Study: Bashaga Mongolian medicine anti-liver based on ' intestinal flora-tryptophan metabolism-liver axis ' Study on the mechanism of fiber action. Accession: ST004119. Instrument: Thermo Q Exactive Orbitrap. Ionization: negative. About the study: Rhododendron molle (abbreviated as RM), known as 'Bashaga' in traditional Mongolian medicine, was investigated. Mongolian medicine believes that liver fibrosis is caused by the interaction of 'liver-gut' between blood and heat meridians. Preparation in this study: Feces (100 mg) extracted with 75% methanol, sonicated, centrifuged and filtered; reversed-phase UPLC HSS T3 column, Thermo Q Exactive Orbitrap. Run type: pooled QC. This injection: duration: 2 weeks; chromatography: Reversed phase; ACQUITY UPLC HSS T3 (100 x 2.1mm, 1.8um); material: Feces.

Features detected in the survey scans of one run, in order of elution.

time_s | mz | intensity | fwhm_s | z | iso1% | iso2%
428 | 145.922 | 3.7e4 | 20 | - | - | -
430 | 433.332 | 5.6e5 | 11 | 1 | 33 | -
430 | 461.327 | 4.5e5 | 11 | 1 | 35 | -
430 | 336.859 | 3.7e5 | 111 | - | - | -
430 | 308.864 | 1.2e5 | 37 | - | - | -
430 | 136.909 | 1.1e5 | 121 | - | - | -
430 | 168.931 | 3.3e4 | 22 | - | - | -
432 | 598.229 | 5.6e5 | 9 | 1 | 35 | 68
432 | 277.144 | 2.9e5 | 9 | - | - | -
432 | 341.270 | 8.9e4 | 11 | - | - | -
432 | 182.896 | 8.3e4 | 17 | - | - | -
434 | 620.190 | 5.0e5 | 11 | - | - | -
434 | 569.192 | 4.7e5 | 11 | - | - | -
434 | 595.185 | 4.6e5 | 11 | - | - | -
434 | 550.209 | 4.0e5 | 6 | - | - | -
434 | 588.254 | 2.7e5 | 9 | - | - | -
434 | 698.133 | 2.7e5 | 15 | - | - | -
434 | 542.174 | 2.7e5 | 11 | - | - | -
434 | 510.237 | 2.6e5 | 11 | - | - | -
434 | 540.303 | 2.3e5 | 9 | - | - | -
434 | 593.207 | 2.2e5 | 11 | - | - | -
434 | 632.188 | 1.9e5 | 13 | - | - | -
434 | 452.025 | 1.8e5 | 6 | - | - | -
434 | 113.070 | 1.7e5 | 6 | - | - | -
434 | 135.894 | 1.7e5 | 11 | - | - | -
434 | 491.338 | 1.4e5 | 13 | 1 | 27 | -
434 | 605.170 | 1.4e5 | 6 | - | - | -
434 | 605.243 | 1.3e5 | 11 | - | - | -
434 | 541.373 | 6.0e4 | 15 | - | - | -
434 | 132.899 | 5.7e4 | 33 | - | - | -
434 | 216.883 | 4.9e4 | 22 | - | - | -
434 | 512.234 | 4.8e4 | 9 | - | - | -
434 | 161.884 | 3.7e4 | 22 | - | - | -
437 | 452.305 | 6.0e5 | 9 | - | - | -
437 | 920.563 | 3.9e5 | 9 | - | - | -
437 | 598.207 | 2.7e5 | 11 | - | - | -
437 | 573.379 | 2.6e5 | 7 | - | - | -
437 | 502.294 | 2.3e5 | 7 | - | - | -
437 | 582.235 | 2.1e5 | 9 | - | - | -
437 | 637.180 | 1.9e5 | 9 | - | - | -
437 | 592.195 | 1.7e5 | 11 | - | - | -
437 | 475.306 | 1.4e5 | 13 | - | - | -
437 | 356.047 | 1.3e5 | 13 | - | - | -
437 | 716.370 | 9.4e4 | 9 | - | - | -
437 | 328.052 | 9.2e4 | 15 | - | - | -
437 | 443.318 | 4.3e4 | 15 | - | - | -
439 | 699.380 | 3.8e5 | 17 | 1 | 33 | -
439 | 567.202 | 2.3e5 | 13 | 1 | 39 | -
439 | 495.278 | 1.3e5 | 15 | - | - | -
439 | 123.893 | 9.3e4 | 37 | - | - | -
439 | 239.129 | 8.9e4 | 26 | - | - | -
439 | 241.181 | 8.2e4 | 11 | - | - | -
439 | 625.468 | 8.1e4 | 17 | - | - | -
439 | 184.902 | 6.1e4 | 32 | - | - | -
439 | 705.434 | 4.4e4 | 19 | - | - | -
441 | 279.233 | 6.3e5 | 9 | - | - | -
441 | 323.223 | 4.9e5 | 9 | - | - | -
441 | 102.947 | 4.0e5 | 134 | - | - | -
441 | 176.836 | 1.5e5 | 74 | - | - | -
441 | 535.265 | 1.2e5 | 17 | - | - | -
443 | 608.318 | 6.0e5 | 9 | 1 | 30 | -
443 | 530.302 | 5.0e5 | 9 | 1 | 22 | 37
443 | 612.260 | 3.6e5 | 9 | 1 | 33 | -
443 | 640.255 | 3.2e5 | 9 | 1 | 34 | -
443 | 686.261 | 2.9e5 | 9 | 1 | 30 | -
443 | 663.411 | 2.4e5 | 7 | - | - | -
443 | 947.609 | 2.0e5 | 9 | - | - | -
443 | 104.927 | 1.7e5 | 151 | - | - | -
443 | 657.246 | 1.5e5 | 9 | - | - | -
443 | 178.915 | 1.4e5 | 134 | - | - | -
443 | 371.153 | 1.4e5 | 9 | - | - | -
443 | 396.092 | 1.3e5 | 9 | - | - | -
443 | 623.343 | 1.3e5 | 9 | - | - | -
443 | 507.310 | 1.1e5 | 32 | - | - | -
443 | 398.089 | 9.4e4 | 15 | - | - | -
443 | 493.317 | 7.4e4 | 11 | - | - | -
443 | 125.898 | 5.8e4 | 20 | - | - | -
443 | 445.333 | 5.2e4 | 30 | - | - | -
443 | 423.112 | 5.0e4 | 9 | - | - | -
445 | 307.856 | 2.2e5 | 43 | - | - | -
445 | 625.307 | 1.1e5 | 9 | - | - | -
445 | 470.298 | 8.4e4 | 17 | - | - | -
445 | 155.896 | 7.2e4 | 11 | - | - | -
445 | 146.960 | 6.9e4 | 61 | - | - | -
445 | 325.854 | 6.4e4 | 43 | - | - | -
445 | 342.844 | 5.0e4 | 26 | - | - | -
445 | 375.212 | 4.4e4 | 13 | - | - | -
445 | 519.332 | 4.3e4 | 32 | - | - | -
445 | 127.014 | 4.0e4 | 24 | - | - | -
445 | 519.135 | 3.9e4 | 11 | - | - | -
445 | 590.346 | 3.9e4 | 9 | - | - | -
448 | 471.312 | 5.4e5 | 11 | 1 | 32 | -
448 | 291.197 | 1.9e5 | 9 | - | - | -
448 | 466.294 | 1.4e5 | 9 | - | - | -
448 | 557.274 | 1.2e5 | 13 | - | - | -
448 | 434.072 | 1.0e5 | 7 | - | - | -
448 | 180.830 | 5.2e4 | 37 | - | - | -
448 | 441.193 | 3.6e4 | 15 | - | - | -
448 | 619.385 | 3.6e4 | 13 | - | - | -
450 | 580.328 | 2.1e5 | 17 | - | - | -
450 | 209.948 | 1.8e5 | 41 | - | - | -
450 | 507.332 | 1.4e5 | 17 | - | - | -
450 | 221.842 | 1.3e5 | 80 | - | - | -
450 | 163.846 | 7.1e4 | 113 | - | - | -
450 | 474.330 | 6.3e4 | 11 | - | - | -
450 | 505.318 | 5.9e4 | 20 | - | - | -
450 | 327.200 | 5.8e4 | 9 | - | - | -
450 | 138.906 | 3.7e4 | 20 | - | - | -
452 | 481.354 | 2.5e5 | 11 | 1 | 41 | -
452 | 493.302 | 2.1e5 | 11 | - | - | -
452 | 537.289 | 2.0e5 | 20 | 1 | 40 | -
452 | 425.231 | 1.3e5 | 15 | - | - | -
452 | 522.335 | 9.0e4 | 15 | - | - | -
452 | 477.307 | 8.7e4 | 13 | - | - | -
452 | 463.379 | 8.1e4 | 17 | - | - | -
452 | 361.238 | 7.0e4 | 7 | - | - | -
452 | 249.892 | 6.2e4 | 39 | - | - | -
452 | 299.259 | 5.7e4 | 13 | - | - | -
452 | 478.362 | 4.0e4 | 20 | - | - | -
452 | 229.874 | 3.8e4 | 26 | - | - | -
452 | 234.158 | 3.6e4 | 11 | - | - | -
452 | 279.797 | 3.4e4 | 32 | - | - | -
454 | 429.297 | 4.9e5 | 11 | 1 | 26 | -
454 | 420.093 | 3.1e5 | 9 | - | - | -
454 | 395.153 | 3.0e5 | 9 | - | - | -
454 | 422.090 | 1.9e5 | 9 | - | - | -
454 | 659.510 | 1.6e5 | 13 | 1 | 38 | -
454 | 494.130 | 1.2e5 | 9 | - | - | -
454 | 225.926 | 8.9e4 | 43 | - | - | -
454 | 496.126 | 7.1e4 | 11 | - | - | -
454 | 530.106 | 6.8e4 | 11 | - | - | -
454 | 532.103 | 5.7e4 | 9 | - | - | -
454 | 535.364 | 3.3e4 | 17 | - | - | -
456 | 240.902 | 2.7e5 | 80 | - | - | -
456 | 483.312 | 2.5e5 | 9 | - | - | -
456 | 313.238 | 2.1e5 | 11 | - | - | -
456 | 581.332 | 1.3e5 | 22 | - | - | -
456 | 251.165 | 1.2e5 | 9 | - | - | -
456 | 523.364 | 1.1e5 | 102 | - | - | -
456 | 251.846 | 9.8e4 | 41 | - | - | -
456 | 314.818 | 9.4e4 | 30 | - | - | -
456 | 578.318 | 8.9e4 | 9 | - | - | -
456 | 224.803 | 6.1e4 | 9 | - | - | -
456 | 352.853 | 5.8e4 | 28 | - | - | -
456 | 565.373 | 5.4e4 | 9 | - | - | -
456 | 116.929 | 5.0e4 | 15 | - | - | -
456 | 537.376 | 4.5e4 | 13 | - | - | -
456 | 424.784 | 3.9e4 | 24 | - | - | -
456 | 168.931 | 3.9e4 | 30 | - | - | -
458 | 543.390 | 5.3e5 | 9 | 1 | 29 | -
458 | 578.219 | 2.5e5 | 9 | 1 | 19 | -
458 | 624.351 | 1.8e5 | 11 | - | - | -
458 | 546.281 | 1.7e5 | 9 | - | - | -
458 | 501.322 | 1.6e5 | 11 | - | - | -
458 | 616.158 | 1.1e5 | 6 | - | - | -
458 | 557.442 | 9.0e4 | 9 | - | - | -
458 | 459.349 | 7.5e4 | 9 | - | - | -
458 | 618.155 | 7.2e4 | 13 | - | - | -
458 | 196.926 | 7.1e4 | 48 | - | - | -
458 | 434.336 | 4.7e4 | 22 | - | - | -
458 | 161.884 | 4.3e4 | 22 | - | - | -
458 | 549.320 | 4.0e4 | 26 | - | - | -
458 | 525.288 | 4.0e4 | 32 | - | - | -
458 | 640.451 | 3.5e4 | 13 | - | - | -
458 | 158.846 | 3.4e4 | 32 | - | - | -
458 | 493.262 | 3.3e4 | 9 | - | - | -
458 | 219.862 | 3.3e4 | 15 | - | - | -
461 | 536.208 | 3.7e5 | 9 | - | - | -
461 | 725.396 | 3.2e5 | 9 | 1 | 41 | -
461 | 504.271 | 2.8e5 | 9 | - | - | -
461 | 289.181 | 2.2e5 | 6 | - | - | -
461 | 219.845 | 2.1e5 | 33 | - | - | -
461 | 215.868 | 1.9e5 | 26 | - | - | -
461 | 343.249 | 1.6e5 | 13 | - | - | -
461 | 521.261 | 1.5e5 | 6 | - | - | -
461 | 249.849 | 1.4e5 | 56 | - | - | -
461 | 417.301 | 1.1e5 | 15 | - | - | -
461 | 242.887 | 1.1e5 | 26 | - | - | -
461 | 489.322 | 6.1e4 | 15 | - | - | -
461 | 521.294 | 5.2e4 | 9 | - | - | -
461 | 147.939 | 4.3e4 | 39 | - | - | -
461 | 465.304 | 4.0e4 | 15 | - | - | -
461 | 145.941 | 3.9e4 | 39 | - | - | -
461 | 655.345 | 3.9e4 | 15 | - | - | -
463 | 178.833 | 1.4e5 | 82 | - | - | -
463 | 598.300 | 1.0e5 | 15 | - | - | -
463 | 564.333 | 1.0e5 | 11 | - | - | -
463 | 511.268 | 1.0e5 | 13 | - | - | -
463 | 447.348 | 8.3e4 | 9 | - | - | -
463 | 637.431 | 5.9e4 | 35 | - | - | -
463 | 243.894 | 5.8e4 | 37 | - | - | -
463 | 353.270 | 4.5e4 | 11 | - | - | -
463 | 204.863 | 4.0e4 | 30 | - | - | -
463 | 497.348 | 3.4e4 | 35 | - | - | -
463 | 214.891 | 3.4e4 | 37 | - | - | -
465 | 683.385 | 3.1e5 | 11 | 1 | 47 | -
465 | 495.316 | 1.8e5 | 11 | - | - | -
465 | 540.302 | 1.6e5 | 7 | - | - | -
465 | 329.216 | 1.3e5 | 19 | - | - | -
465 | 297.827 | 1.1e5 | 32 | - | - | -
465 | 493.354 | 7.9e4 | 13 | - | - | -
465 | 451.306 | 7.3e4 | 26 | - | - | -
465 | 197.906 | 6.3e4 | 24 | - | - | -
465 | 326.830 | 5.0e4 | 37 | - | - | -
465 | 334.863 | 4.7e4 | 74 | - | - | -
465 | 425.291 | 4.3e4 | 22 | - | - | -
465 | 603.426 | 4.1e4 | 9 | - | - | -
465 | 370.839 | 3.8e4 | 35 | - | - | -
465 | 123.008 | 3.8e4 | 37 | - | - | -
465 | 244.884 | 3.8e4 | 30 | - | - | -
465 | 158.978 | 3.5e4 | 39 | - | - | -
465 | 524.368 | 3.3e4 | 61 | - | - | -
467 | 455.242 | 3.6e5 | 11 | 1 | 26 | -
467 | 243.196 | 3.0e5 | 13 | - | - | -
467 | 506.325 | 2.8e5 | 9 | 1 | 34 | -
467 | 634.334 | 2.7e5 | 11 | - | - | -
467 | 271.228 | 2.6e5 | 9 | - | - | -
467 | 247.892 | 2.5e5 | 78 | - | - | -
467 | 595.289 | 2.5e5 | 11 | 1 | 37 | -
467 | 335.259 | 2.3e5 | 9 | - | - | -
467 | 503.338 | 2.3e5 | 9 | - | - | -
467 | 638.276 | 2.0e5 | 6 | - | - | -
467 | 604.195 | 1.8e5 | 9 | - | - | -
467 | 451.343 | 1.6e5 | 9 | - | - | -
467 | 244.897 | 1.1e5 | 85 | - | - | -
467 | 666.270 | 1.1e5 | 9 | - | - | -
467 | 489.359 | 1.0e5 | 15 | - | - | -
469 | 197.889 | 3.7e5 | 184 | - | - | -
469 | 602.179 | 3.0e5 | 9 | - | - | -
469 | 604.175 | 2.8e5 | 6 | 1 | 25 | -
469 | 556.318 | 2.3e5 | 9 | - | - | -
469 | 623.453 | 2.2e5 | 28 | - | - | -
469 | 437.312 | 1.9e5 | 11 | - | - | -
469 | 226.824 | 1.6e5 | 76 | - | - | -
469 | 497.290 | 1.6e5 | 37 | - | - | -
469 | 123.901 | 1.5e5 | 184 | - | - | -
469 | 445.332 | 1.3e5 | 13 | - | - | -
469 | 419.280 | 1.1e5 | 19 | - | - | -
469 | 477.322 | 1.1e5 | 69 | - | - | -
469 | 199.886 | 1.1e5 | 71 | - | - | -
469 | 713.395 | 8.7e4 | 6 | - | - | -
469 | 439.216 | 8.6e4 | 9 | - | - | -
469 | 198.808 | 7.5e4 | 30 | - | - | -
469 | 490.362 | 5.8e4 | 17 | - | - | -
469 | 381.265 | 5.5e4 | 9 | - | - | -
469 | 237.061 | 5.1e4 | 28 | - | - | -
469 | 567.388 | 3.4e4 | 45 | - | - | -
471 | 561.328 | 5.8e5 | 9 | 1 | 29 | -
471 | 493.301 | 3.3e5 | 13 | 1 | 30 | -
471 | 526.352 | 2.9e5 | 9 | - | - | -
471 | 524.336 | 2.2e5 | 11 | - | - | -
471 | 557.273 | 1.6e5 | 15 | 1 | 25 | -
471 | 361.239 | 1.3e5 | 9 | - | - | -
471 | 293.249 | 7.0e4 | 15 | - | - | -
471 | 269.906 | 4.2e4 | 17 | - | - | -
471 | 187.928 | 3.8e4 | 69 | - | - | -
473 | 373.238 | 4.1e5 | 9 | - | - | -
473 | 405.301 | 2.5e5 | 13 | 1 | 28 | -
473 | 463.343 | 1.2e5 | 22 | - | - | -
473 | 454.054 | 1.1e5 | 11 | - | - | -
473 | 456.051 | 9.7e4 | 15 | - | - | -
473 | 393.276 | 9.3e4 | 7 | - | - | -
473 | 607.331 | 6.2e4 | 11 | - | - | -
476 | 471.348 | 4.5e5 | 9 | 1 | 37 | -
476 | 259.878 | 8.3e4 | 37 | - | - | -
476 | 624.456 | 8.0e4 | 28 | - | - | -
476 | 443.316 | 5.8e4 | 22 | - | - | -
478 | 159.886 | 6.9e4 | 89 | - | - | -
478 | 246.864 | 6.5e4 | 45 | - | - | -
478 | 479.284 | 5.3e4 | 15 | - | - | -
480 | 375.254 | 5.5e5 | 9 | 1 | 16 | -
480 | 453.301 | 5.5e5 | 9 | - | - | -
480 | 566.219 | 2.9e5 | 9 | - | - | -
480 | 297.260 | 2.5e5 | 13 | - | - | -
480 | 464.316 | 2.1e5 | 9 | 1 | 37 | -
480 | 265.217 | 1.7e5 | 20 | - | - | -
480 | 534.281 | 1.6e5 | 9 | - | - | -
480 | 179.841 | 1.0e5 | 30 | - | - | -
480 | 420.113 | 9.6e4 | 20 | - | - | -
480 | 245.903 | 7.9e4 | 19 | - | - | -
480 | 533.143 | 6.1e4 | 13 | - | - | -
480 | 462.165 | 5.5e4 | 13 | - | - | -
480 | 143.938 | 4.9e4 | 71 | - | - | -
480 | 611.408 | 4.0e4 | 22 | - | - | -
482 | 621.437 | 5.2e5 | 30 | 1 | 42 | -
482 | 380.166 | 4.8e5 | 11 | 1 | 33 | -
482 | 449.127 | 4.6e5 | 13 | 1 | 24 | 35
482 | 465.156 | 4.3e5 | 9 | 1 | 31 | 18
482 | 432.137 | 4.1e5 | 13 | 1 | 17 | 36
482 | 414.158 | 3.8e5 | 9 | - | - | -
482 | 543.099 | 3.8e5 | 9 | 1 | 34 | 22
482 | 440.150 | 3.1e5 | 9 | - | - | -
482 | 416.143 | 3.0e5 | 11 | 1 | 27 | 28
482 | 497.094 | 2.7e5 | 9 | 1 | 38 | -
482 | 442.166 | 2.6e5 | 11 | - | - | -
482 | 387.140 | 2.6e5 | 9 | - | - | -
482 | 560.089 | 2.5e5 | 9 | 1 | 24 | -
482 | 473.327 | 2.4e5 | 9 | - | - | -
482 | 482.146 | 2.4e5 | 11 | 1 | 33 | -
482 | 438.172 | 2.2e5 | 9 | - | - | -
482 | 429.301 | 2.2e5 | 9 | - | - | -
482 | 459.156 | 2.2e5 | 11 | - | - | -
482 | 433.218 | 2.2e5 | 9 | - | - | -
482 | 426.102 | 2.0e5 | 9 | - | - | -
482 | 462.079 | 2.0e5 | 11 | - | - | -
482 | 136.862 | 2.0e5 | 35 | - | - | -
482 | 331.231 | 1.9e5 | 9 | - | - | -
482 | 577.079 | 1.8e5 | 9 | - | - | -
482 | 255.196 | 1.8e5 | 9 | - | - | -
482 | 504.310 | 1.7e5 | 11 | - | - | -
482 | 479.155 | 1.7e5 | 11 | - | - | -
482 | 485.327 | 1.6e5 | 9 | - | - | -
482 | 477.154 | 1.6e5 | 9 | - | - | -
482 | 538.129 | 1.5e5 | 15 | - | - | -
482 | 395.173 | 1.5e5 | 11 | - | - | -
482 | 445.175 | 1.5e5 | 11 | - | - | -
482 | 536.132 | 1.5e5 | 11 | - | - | -
482 | 533.069 | 1.4e5 | 11 | - | - | -
482 | 550.060 | 1.4e5 | 9 | - | - | -
482 | 530.287 | 1.1e5 | 6 | - | - | -
482 | 562.223 | 1.1e5 | 13 | - | - | -
482 | 177.844 | 1.0e5 | 24 | - | - | -
482 | 475.343 | 9.8e4 | 15 | - | - | -
482 | 476.146 | 9.5e4 | 13 | - | - | -
482 | 457.296 | 8.9e4 | 13 | - | - | -
482 | 439.142 | 8.8e4 | 15 | - | - | -
482 | 655.479 | 8.5e4 | 22 | - | - | -
482 | 481.150 | 8.1e4 | 11 | - | - | -
482 | 401.164 | 7.9e4 | 11 | - | - | -
482 | 343.230 | 7.8e4 | 17 | - | - | -
482 | 514.083 | 7.0e4 | 11 | - | - | -
482 | 419.317 | 5.5e4 | 17 | - | - | -
482 | 565.081 | 5.2e4 | 13 | - | - | -
484 | 426.171 | 6.3e4 | 13 | - | - | -
484 | 480.309 | 5.5e4 | 19 | - | - | -
486 | 281.158 | 4.1e5 | 7 | - | - | -
486 | 601.411 | 3.5e5 | 9 | 1 | 39 | -
486 | 568.357 | 1.7e5 | 11 | - | - | -
486 | 518.250 | 1.2e5 | 9 | - | - | -
486 | 513.253 | 9.6e4 | 9 | - | - | -
486 | 498.290 | 8.1e4 | 9 | - | - | -
486 | 461.364 | 8.0e4 | 17 | - | - | -
486 | 596.193 | 7.4e4 | 11 | - | - | -
489 | 451.343 | 2.2e5 | 9 | - | - | -
489 | 499.364 | 1.5e5 | 11 | 1 | 25 | -
489 | 363.275 | 1.2e5 | 7 | - | - | -
489 | 277.144 | 1.2e5 | 7 | - | - | -
489 | 285.243 | 8.1e4 | 7 | - | - | -
489 | 709.401 | 5.8e4 | 17 | - | - | -
489 | 481.260 | 5.8e4 | 24 | - | - | -
489 | 511.309 | 5.4e4 | 30 | - | - | -
489 | 514.338 | 4.7e4 | 13 | - | - | -
489 | 191.931 | 4.3e4 | 39 | - | - | -
489 | 489.322 | 3.7e4 | 13 | - | - | -
491 | 568.218 | 5.2e5 | 9 | 1 | 34 | 60
491 | 604.195 | 4.5e5 | 7 | - | - | -
491 | 606.191 | 3.8e5 | 7 | 1 | 36 | 31
491 | 554.346 | 3.7e5 | 9 | 1 | 31 | -
491 | 595.237 | 2.7e5 | 7 | - | - | -
491 | 329.216 | 1.5e5 | 22 | - | - | -
491 | 605.265 | 8.4e4 | 11 | - | - | -
491 | 297.733 | 8.3e4 | 37 | - | - | -
491 | 597.234 | 7.3e4 | 11 | - | - | -
491 | 295.736 | 7.1e4 | 46 | - | - | -
491 | 576.203 | 5.3e4 | 11 | - | - | -
491 | 299.730 | 4.3e4 | 17 | - | - | -
491 | 508.373 | 4.0e4 | 15 | - | - | -
493 | 475.328 | 3.9e5 | 9 | 1 | 29 | -
493 | 337.238 | 1.8e5 | 9 | - | - | -
493 | 592.362 | 1.7e5 | 11 | 1 | 45 | -
493 | 599.321 | 1.5e5 | 22 | 1 | 37 | -
493 | 188.932 | 8.9e4 | 121 | - | - | -
493 | 683.385 | 8.8e4 | 9 | - | - | -
493 | 499.268 | 7.4e4 | 15 | - | - | -
493 | 544.266 | 7.0e4 | 9 | - | - | -
493 | 345.244 | 5.4e4 | 35 | - | - | -
493 | 159.859 | 5.1e4 | 97 | - | - | -
493 | 325.854 | 5.0e4 | 24 | - | - | -
493 | 321.244 | 4.7e4 | 13 | - | - | -
493 | 248.922 | 3.8e4 | 39 | - | - | -
493 | 549.379 | 3.8e4 | 82 | - | - | -
493 | 314.818 | 3.8e4 | 17 | - | - | -
493 | 495.279 | 3.7e4 | 19 | - | - | -
493 | 599.396 | 3.7e4 | 9 | - | - | -
493 | 131.070 | 3.7e4 | 15 | - | - | -
495 | 401.270 | 2.3e5 | 7 | - | - | -
495 | 521.294 | 1.7e5 | 13 | - | - | -
495 | 552.368 | 1.6e5 | 11 | - | - | -
495 | 505.354 | 8.0e4 | 69 | 1 | 53 | -
495 | 631.310 | 6.2e4 | 9 | - | - | -
495 | 269.212 | 5.5e4 | 9 | - | - | -
495 | 619.421 | 5.2e4 | 82 | - | - | -
495 | 265.148 | 4.0e4 | 17 | - | - | -
495 | 445.296 | 4.0e4 | 13 | - | - | -
495 | 188.912 | 3.6e4 | 61 | - | - | -
497 | 207.836 | 2.7e5 | 121 | - | - | -
497 | 610.338 | 2.3e5 | 13 | 1 | 55 | -
497 | 226.909 | 1.3e5 | 97 | - | - | -
497 | 601.299 | 1.0e5 | 11 | 1 | 33 | -
497 | 445.332 | 1.0e5 | 11 | - | - | -
